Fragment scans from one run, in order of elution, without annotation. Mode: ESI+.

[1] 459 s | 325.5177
112.1175[94]
130.0155[85]
160.1087[63]
160.8121[67]
233.1684[57]
277.0983[59]
278.1591[100]
279.2684[74]
286.0549[61]
310.0761[81]

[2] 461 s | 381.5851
152.9142[79]
208.7942[77]
215.0527[68]
226.9560[82]
307.1831[74]
313.0831[70]
314.2105[93]
332.2430[77]
361.7053[100]
379.2835[77]

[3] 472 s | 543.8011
166.0883[67]
205.0804[57]
213.1063[57]
265.0985[65]
370.3572[65]
403.2603[59]
406.9763[68]
463.1760[64]
481.3903[59]
502.3519[100]

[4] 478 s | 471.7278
121.0706[94]
143.0067[92]
145.0145[100]
266.9639[88]
270.9476[90]
284.1312[92]
336.8461[90]
419.2477[94]
461.7377[98]
469.3915[92]

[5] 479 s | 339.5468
134.9999[53]
167.1436[88]
192.1731[65]
194.9771[58]
241.2248[68]
287.1914[51]
292.1961[74]
314.6837[89]
321.2074[77]
337.8367[100]

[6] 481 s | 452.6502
210.1161[77]
221.1376[76]
314.9937[100]
382.3000[69]
386.9163[59]
397.2531[61]
419.2106[63]
441.3073[70]
450.2851[63]
450.3175[83]

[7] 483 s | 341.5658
124.0571[69]
127.8369[100]
133.0881[69]
149.1328[98]
173.9528[100]
225.0275[82]
278.8674[58]
284.9367[96]
327.2216[69]
339.2567[73]

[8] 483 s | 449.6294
135.0067[8]
187.1455[8]
243.9483[9]
257.0938[9]
327.2180[9]
329.1750[8]
381.2965[100]
382.2981[15]
403.2753[9]
430.3268[10]

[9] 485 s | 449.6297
184.8986[17]
224.2132[14]
313.3047[15]
324.1192[22]
339.7696[14]
380.8978[15]
381.2954[100]
382.2974[31]
447.3071[17]
447.3630[14]

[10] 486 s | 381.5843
178.9975[73]
213.9544[77]
226.9501[92]
239.2445[96]
265.2498[73]
283.2494[87]
323.3029[87]
358.1942[100]
364.2402[77]
379.8615[85]

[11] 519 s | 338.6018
128.1109[33]
134.9980[35]
156.1640[36]
170.1526[35]
268.9656[37]
270.9759[41]
303.3009[73]
304.3120[37]
321.3098[100]
322.3136[54]

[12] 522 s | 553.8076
164.0249[33]
197.0290[31]
227.2000[31]
390.9176[31]
532.4858[34]
550.6283[54]
551.3525[100]
551.4041[47]
551.4840[31]
551.6335[41]

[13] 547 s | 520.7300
215.0321[56]
226.9586[48]
269.9487[40]
270.9826[48]
450.9818[46]
474.9491[44]
499.2772[46]
505.4441[42]
517.3632[100]
518.3871[47]

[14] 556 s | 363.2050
159.0212[21]
184.9461[15]
226.9146[16]
227.0303[100]
228.0369[16]
229.0343[19]
244.0321[26]
295.0514[19]
351.7008[26]
361.2697[28]

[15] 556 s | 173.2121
93.1045[57]
98.1239[49]
108.0050[54]
125.1237[56]
132.0638[97]
138.1671[67]
158.1492[49]
160.1725[100]
161.1713[54]
171.1502[74]

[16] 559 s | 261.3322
84.0816[58]
113.0504[53]
152.8985[37]
197.2508[9]
208.0715[77]
217.9665[40]
226.8670[100]
259.0820[42]
259.1160[97]

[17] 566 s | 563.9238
91.9600[35]
132.0446[37]
157.1219[33]
226.9472[100]
251.1830[31]
294.9359[75]
362.9275[99]
430.9069[63]
497.6755[31]
540.6809[38]

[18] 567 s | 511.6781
119.0881[41]
142.9341[100]
145.0972[43]
191.9233[43]
242.1785[50]
243.0182[35]
306.9125[42]
445.2292[34]
469.3320[34]
479.3409[37]

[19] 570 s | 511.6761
134.9974[47]
142.9385[100]
226.9551[47]
270.9824[41]
379.2946[40]
447.1931[40]
469.3204[44]
475.3130[48]
475.8033[41]
509.4188[42]

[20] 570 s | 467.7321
115.0291[89]
226.9602[89]
245.1044[80]
251.1179[91]
265.9574[100]
301.0549[100]
311.1451[94]
329.1771[76]
393.3398[89]
416.8499[89]

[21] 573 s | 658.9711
196.1748[9]
547.0620[9]
622.8936[22]
625.4095[10]
625.4941[12]
637.7237[9]
639.0558[9]
657.3582[27]
657.4464[11]
658.9662[100]

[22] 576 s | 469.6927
226.9514[100]
231.0861[63]
265.9565[53]
265.9883[45]
303.1260[50]
329.1951[50]
383.1573[50]
401.9284[61]
431.2166[45]
467.3659[41]

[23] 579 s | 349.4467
115.8524[65]
215.2603[98]
222.8212[92]
227.9554[79]
235.8534[67]
281.0007[50]
291.1931[100]
301.1906[85]
310.0523[46]
347.1693[81]

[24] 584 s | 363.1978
92.9883[16]
158.9640[61]
218.1897[16]
226.8371[15]
226.8820[14]
226.9511[100]
227.9501[12]
294.9335[14]
361.1429[20]
361.2860[13]

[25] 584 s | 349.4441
160.1429[65]
212.8886[81]
214.9604[60]
218.1721[96]
258.7653[100]
281.9161[81]
285.0950[52]
297.0522[52]
347.0629[50]
347.1239[73]

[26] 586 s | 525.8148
156.0160[54]
158.9720[61]
186.8930[53]
256.9637[60]
307.7283[56]
320.8630[100]
322.8860[80]
491.2844[73]
522.5934[74]
523.3740[73]

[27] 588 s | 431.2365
121.0292[9]
158.9619[37]
226.9517[100]
227.9554[16]
229.0898[10]
294.9396[20]
362.9294[13]
366.1842[9]
428.7275[9]
429.3088[16]

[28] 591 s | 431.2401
111.1329[9]
158.9622[13]
178.9047[9]
226.9502[100]
227.0045[10]
295.1073[8]
305.2477[8]
387.6725[8]
429.2380[8]
429.3209[13]

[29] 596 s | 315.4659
148.9773[40]
149.9112[38]
171.1017[62]
242.7253[37]
245.0618[56]
249.9129[54]
277.2284[36]
303.7234[52]
313.2097[100]
313.3189[48]

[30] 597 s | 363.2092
90.9808[13]
101.9437[9]
158.9641[35]
163.0355[11]
226.9507[100]
227.9524[9]
228.9567[14]
361.1148[9]
361.1461[23]
361.1866[12]

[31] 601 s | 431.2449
158.9639[15]
160.9643[11]
183.0287[11]
226.9523[100]
228.9555[11]
296.8937[10]
298.0260[10]
362.9243[12]
388.8639[13]
428.3724[11]

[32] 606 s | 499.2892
92.9399[29]
158.9636[48]
226.9501[100]
227.9490[40]
320.8604[27]
322.8627[23]
362.9228[85]
362.9539[24]
430.9046[41]
497.3874[28]

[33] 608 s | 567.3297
158.9634[22]
226.9512[100]
228.9531[21]
294.9384[35]
298.0354[20]
362.9226[82]
364.9385[23]
430.9171[37]
564.6931[34]
565.7021[19]

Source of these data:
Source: Homo sapiens
Instrument: maXis
Run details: method: electrospray ionization (positive), C18 reverse phase, maXis Impact; extract: ethanol-water (1:1); material: skin swab; clinical group: healthy
Data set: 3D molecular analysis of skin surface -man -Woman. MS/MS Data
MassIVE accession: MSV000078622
